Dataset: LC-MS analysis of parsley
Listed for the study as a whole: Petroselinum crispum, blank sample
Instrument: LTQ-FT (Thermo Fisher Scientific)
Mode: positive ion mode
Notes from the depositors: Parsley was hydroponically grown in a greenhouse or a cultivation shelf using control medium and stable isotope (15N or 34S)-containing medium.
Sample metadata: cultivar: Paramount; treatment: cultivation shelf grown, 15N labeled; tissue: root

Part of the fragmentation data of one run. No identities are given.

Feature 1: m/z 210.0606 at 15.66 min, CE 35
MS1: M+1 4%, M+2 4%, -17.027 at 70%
192.873 999
174.819 57

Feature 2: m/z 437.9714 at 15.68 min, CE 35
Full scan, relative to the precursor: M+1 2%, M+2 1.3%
393.998 999
419.038 40

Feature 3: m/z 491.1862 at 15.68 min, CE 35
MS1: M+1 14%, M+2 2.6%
149.071 999
331.071 270
343.547 270
387.545 254
473.040 206

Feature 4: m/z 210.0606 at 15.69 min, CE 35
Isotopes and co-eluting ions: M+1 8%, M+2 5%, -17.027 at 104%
192.872 999
174.968 64

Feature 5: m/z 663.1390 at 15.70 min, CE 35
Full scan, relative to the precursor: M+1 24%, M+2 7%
455.169 999
644.078 80
554.096 45

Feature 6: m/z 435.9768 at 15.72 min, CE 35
393.981 999

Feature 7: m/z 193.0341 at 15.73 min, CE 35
174.935 999
165.053 46

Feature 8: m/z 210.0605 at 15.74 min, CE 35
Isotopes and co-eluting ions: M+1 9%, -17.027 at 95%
192.935 999
174.941 69

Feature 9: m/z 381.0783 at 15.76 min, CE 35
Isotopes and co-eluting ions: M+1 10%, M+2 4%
363.022 999
218.936 382
201.004 297
335.945 260
336.966 163
345.034 143
318.965 85
275.076 69
290.998 47
207.077 45

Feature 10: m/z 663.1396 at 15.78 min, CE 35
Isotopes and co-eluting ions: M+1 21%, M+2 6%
455.044 999
481.106 121
305.089 72
609.063 63
591.647 40

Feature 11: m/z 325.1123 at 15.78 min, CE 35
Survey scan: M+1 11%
268.150 999
269.170 185

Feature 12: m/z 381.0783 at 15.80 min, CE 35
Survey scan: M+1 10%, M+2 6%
363.070 999
219.008 288
201.010 259
337.047 214
335.908 189
345.056 95
319.198 85
275.035 74
362.372 48

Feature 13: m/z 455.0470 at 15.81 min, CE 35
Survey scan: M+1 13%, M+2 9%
437.067 999
349.130 146
419.106 85
393.113 77

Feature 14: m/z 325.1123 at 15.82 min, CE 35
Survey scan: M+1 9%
268.135 999
269.158 193

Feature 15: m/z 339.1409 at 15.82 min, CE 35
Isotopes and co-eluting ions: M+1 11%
130.973 999
292.908 535
321.087 325
209.021 53
277.124 41

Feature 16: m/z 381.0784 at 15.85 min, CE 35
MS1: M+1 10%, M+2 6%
363.040 999
218.995 185
337.001 185
200.985 167
336.072 115
275.048 107
345.086 79
319.018 77

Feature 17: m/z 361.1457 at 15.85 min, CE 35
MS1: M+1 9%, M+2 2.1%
325.025 999
342.803 929
324.389 260
306.775 188
343.934 179
326.005 168
276.936 123
181.079 82

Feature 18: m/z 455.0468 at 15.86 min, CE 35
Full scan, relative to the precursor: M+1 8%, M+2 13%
437.152 999
349.133 121
419.113 104
393.157 98

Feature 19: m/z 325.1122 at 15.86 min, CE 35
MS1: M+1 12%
268.128 999
269.216 175

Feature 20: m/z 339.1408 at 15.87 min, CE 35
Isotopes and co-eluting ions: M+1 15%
130.897 999
292.899 540
320.992 191
162.996 55
277.118 42

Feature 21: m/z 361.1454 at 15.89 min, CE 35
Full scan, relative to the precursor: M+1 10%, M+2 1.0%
324.797 999
342.998 731
342.334 293
325.868 158
343.873 157
288.965 99
180.963 79
306.712 76
199.147 52
271.079 41
276.785 41

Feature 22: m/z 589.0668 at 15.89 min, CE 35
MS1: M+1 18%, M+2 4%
427.100 999
409.109 652
396.978 311
367.008 234
306.924 173
390.946 125
277.101 116
336.955 72
426.010 69
319.074 50
571.072 47
545.054 45

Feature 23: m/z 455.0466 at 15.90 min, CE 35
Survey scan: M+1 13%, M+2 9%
437.059 999
349.082 139
393.041 94
419.188 85

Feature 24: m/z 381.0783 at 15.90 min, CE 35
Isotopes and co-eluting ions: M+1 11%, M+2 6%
363.957 999
338.093 809
200.926 264
219.072 228
216.001 219
335.918 131
207.215 120
320.069 111
218.111 103
291.781 77
346.131 74
201.809 57
275.039 43

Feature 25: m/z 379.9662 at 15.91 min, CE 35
336.051 999
362.041 41

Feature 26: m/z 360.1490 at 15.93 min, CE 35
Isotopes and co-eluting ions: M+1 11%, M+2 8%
325.066 999
342.991 742
342.384 240
289.035 186
306.693 111
163.070 95
198.025 62
180.076 57

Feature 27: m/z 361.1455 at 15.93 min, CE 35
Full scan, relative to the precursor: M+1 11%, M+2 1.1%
342.824 999
324.826 992
344.000 145
325.933 128
306.791 122
288.895 93
162.936 52

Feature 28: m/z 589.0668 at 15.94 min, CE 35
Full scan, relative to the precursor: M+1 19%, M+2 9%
427.037 999
409.120 552
366.974 288
396.972 257
306.891 160
391.071 110
277.043 105
571.024 94
336.980 62
544.222 42

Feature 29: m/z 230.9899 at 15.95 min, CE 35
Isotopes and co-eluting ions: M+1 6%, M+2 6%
142.987 999
212.999 277
183.915 209
184.993 167
70.914 154
167.971 117
170.989 108
203.043 97
125.051 79
158.933 71
215.978 66
211.930 62
157.907 41

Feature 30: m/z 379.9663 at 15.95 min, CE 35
335.967 999

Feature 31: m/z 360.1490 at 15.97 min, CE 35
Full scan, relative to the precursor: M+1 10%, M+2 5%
324.908 999
342.961 672
342.198 249
288.881 102
276.896 85
324.226 83
180.102 78
306.881 78

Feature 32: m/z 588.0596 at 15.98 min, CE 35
544.078 999
395.049 346
425.216 328
426.020 201
382.151 119
407.113 90
408.088 66
366.055 54

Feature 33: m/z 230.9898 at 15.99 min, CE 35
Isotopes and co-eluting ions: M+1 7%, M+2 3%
142.930 999
213.090 329
184.975 165
70.903 158
183.999 158
202.964 156
170.950 155
216.118 70
167.909 66
124.998 66
212.100 55
195.078 48

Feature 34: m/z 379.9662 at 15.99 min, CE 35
335.963 999

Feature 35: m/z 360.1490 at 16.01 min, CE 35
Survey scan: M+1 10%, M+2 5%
324.991 999
342.957 898
306.935 189
288.901 162
342.241 138
324.200 103
341.361 48
162.984 44

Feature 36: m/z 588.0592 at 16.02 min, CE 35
544.162 999
395.120 728
426.030 418
425.086 375
382.065 222
364.978 146
396.090 139
406.913 113
365.887 56
304.893 41

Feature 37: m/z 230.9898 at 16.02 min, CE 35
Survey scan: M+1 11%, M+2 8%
143.006 999
213.034 278
184.965 165
70.920 164
202.930 136
183.893 127
171.094 101
168.913 83
212.038 60
167.920 56
216.033 53
125.002 48
114.896 45

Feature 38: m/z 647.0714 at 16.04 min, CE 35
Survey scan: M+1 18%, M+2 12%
439.068 999
602.062 223
513.041 137
531.153 123
454.171 120
610.879 111
455.059 88
603.060 77

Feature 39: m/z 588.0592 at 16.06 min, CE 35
544.029 999
395.155 693
426.018 454
425.050 291
407.032 160
407.994 118
365.073 72
455.019 67
306.069 57
309.790 48
382.222 43

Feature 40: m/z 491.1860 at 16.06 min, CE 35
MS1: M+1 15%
148.972 999
473.155 413
450.197 354
467.693 324
393.180 266
268.791 207

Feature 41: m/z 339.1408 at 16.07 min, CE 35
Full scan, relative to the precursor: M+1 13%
130.946 999
292.978 695
321.028 546
277.184 145
279.026 97
209.088 84
249.141 81
257.998 57
272.052 42
201.926 42

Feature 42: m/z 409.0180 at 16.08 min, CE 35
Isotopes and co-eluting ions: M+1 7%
391.095 999
319.035 136
347.047 129
363.014 94

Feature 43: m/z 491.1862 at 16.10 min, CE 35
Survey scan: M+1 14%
361.100 999
473.359 812
148.901 749
375.301 562
356.187 504
407.333 376
447.269 346

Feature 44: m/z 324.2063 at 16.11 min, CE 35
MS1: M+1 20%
268.166 999

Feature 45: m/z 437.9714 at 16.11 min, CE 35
393.991 999
392.117 82

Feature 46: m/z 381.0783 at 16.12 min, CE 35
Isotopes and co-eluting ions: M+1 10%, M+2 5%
364.046 999
338.075 709
200.983 294
219.192 279
346.044 183
341.043 164
207.265 105
335.857 86
308.077 75
220.126 63
276.055 56
235.170 45
310.075 45
266.064 45

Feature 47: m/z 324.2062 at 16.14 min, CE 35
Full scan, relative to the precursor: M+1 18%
268.137 999
212.127 40

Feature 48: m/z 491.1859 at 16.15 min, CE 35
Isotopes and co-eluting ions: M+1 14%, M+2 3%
148.943 999
361.309 585
311.140 501
357.133 500
423.689 464
472.228 389

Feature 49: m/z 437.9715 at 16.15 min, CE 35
394.016 999
392.047 93

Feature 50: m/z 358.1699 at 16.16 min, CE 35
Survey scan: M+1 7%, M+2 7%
294.710 999
222.121 89
259.096 59
341.368 50

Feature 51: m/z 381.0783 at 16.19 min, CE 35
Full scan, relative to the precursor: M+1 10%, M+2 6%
363.047 999
337.063 245
200.966 198
218.981 150
275.039 119
336.019 118
345.012 116
319.041 84
290.916 58
